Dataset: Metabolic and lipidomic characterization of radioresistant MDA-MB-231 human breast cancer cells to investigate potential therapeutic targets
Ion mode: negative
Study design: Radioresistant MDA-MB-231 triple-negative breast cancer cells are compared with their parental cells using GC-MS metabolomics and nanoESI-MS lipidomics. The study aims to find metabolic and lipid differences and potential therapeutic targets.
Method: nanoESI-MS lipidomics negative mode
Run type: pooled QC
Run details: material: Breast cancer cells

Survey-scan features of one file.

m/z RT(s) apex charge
1060.6 10 2.1e3 -
1033.9 10 1.9e3 -
643.1 10 1.7e3 -
1069.3 10 1.7e3 -
645.0 10 1.6e3 -
843.4 10 1.5e3 -
1055.8 10 1.4e3 -
1113.7 10 1.4e3 -
660.2 10 1.2e3 -
792.4 10 2.8e3 -
1065.4 10 2.6e3 -
716.6 10 2.3e3 -
1060.1 10 1.9e3 -
1029.0 10 1.8e3 -
836.9 10 1.7e3 -
772.6 10 1.7e3 -
1028.5 10 1.7e3 -
632.6 10 2.6e3 -
623.0 10 2.1e3 -
830.3 10 1.9e3 -
639.0 10 1.6e3 -
869.5 10 1.5e3 -
802.5 10 1.5e3 -
1095.6 10 1.5e3 -
1054.0 10 1.3e3 -
844.5 10 2.5e3 1
804.3 10 2.5e3 -
635.1 10 2.3e3 -
746.7 10 2.1e3 -
822.5 10 2.0e3 -
778.5 10 1.8e3 -
1054.3 10 1.8e3 1
623.3 10 1.8e3 -
1114.3 10 1.8e3 -
782.3 10 1.6e3 -
884.7 10 1.5e3 -
640.7 10 1.5e3 -
1044.8 10 1.4e3 -
857.5 10 1.4e3 -
1081.4 10 1.2e3 -
792.4 10 2.8e3 -
757.4 10 2.7e3 -
838.4 10 2.5e3 -
636.1 10 2.0e3 -
1070.6 10 1.8e3 -
1036.3 10 1.7e3 -
904.4 10 1.6e3 -
1090.6 10 1.5e3 -
625.0 10 1.5e3 -
733.4 10 1.5e3 -
648.6 10 1.4e3 -
1029.8 10 1.4e3 -
841.4 10 1.3e3 -
569.1 10 2.8e3 1
1041.6 10 2.4e3 -
777.5 10 2.0e3 -
1070.3 10 1.7e3 -
555.4 10 1.7e3 -
872.8 10 1.6e3 -
1086.5 10 1.5e3 -
574.2 10 1.5e3 -
911.6 10 1.5e3 -
765.5 10 1.4e3 -
723.5 10 1.4e3 -
1097.8 10 1.3e3 -
1062.8 10 2.3e3 -
1034.6 10 2.2e3 -
667.2 10 1.9e3 -
1032.6 10 1.9e3 -
1089.2 10 1.7e3 -
575.2 10 1.6e3 -
998.4 10 1.6e3 -
602.0 10 1.4e3 -
1046.6 10 1.3e3 -
693.5 11 2.1e3 -
553.2 11 1.9e3 -
1093.5 11 1.8e3 -
636.7 11 1.8e3 -
523.2 11 1.7e3 -
757.1 11 1.7e3 -
641.6 11 1.6e3 -
1054.9 11 1.6e3 -
871.4 11 1.5e3 -
812.1 11 1.3e3 -
580.9 11 2.8e3 -
632.0 11 2.6e3 -
569.2 11 2.6e3 -
619.2 11 2.1e3 -
666.1 11 1.9e3 -
511.8 11 1.7e3 -
1083.8 11 1.6e3 1
1052.8 11 1.4e3 -
655.9 11 1.4e3 -
598.1 11 2.7e3 -
773.4 11 2.5e3 -
816.4 11 2.4e3 -
874.7 11 2.1e3 -
1059.4 11 2.1e3 -
589.5 11 1.7e3 -
866.4 11 1.6e3 -
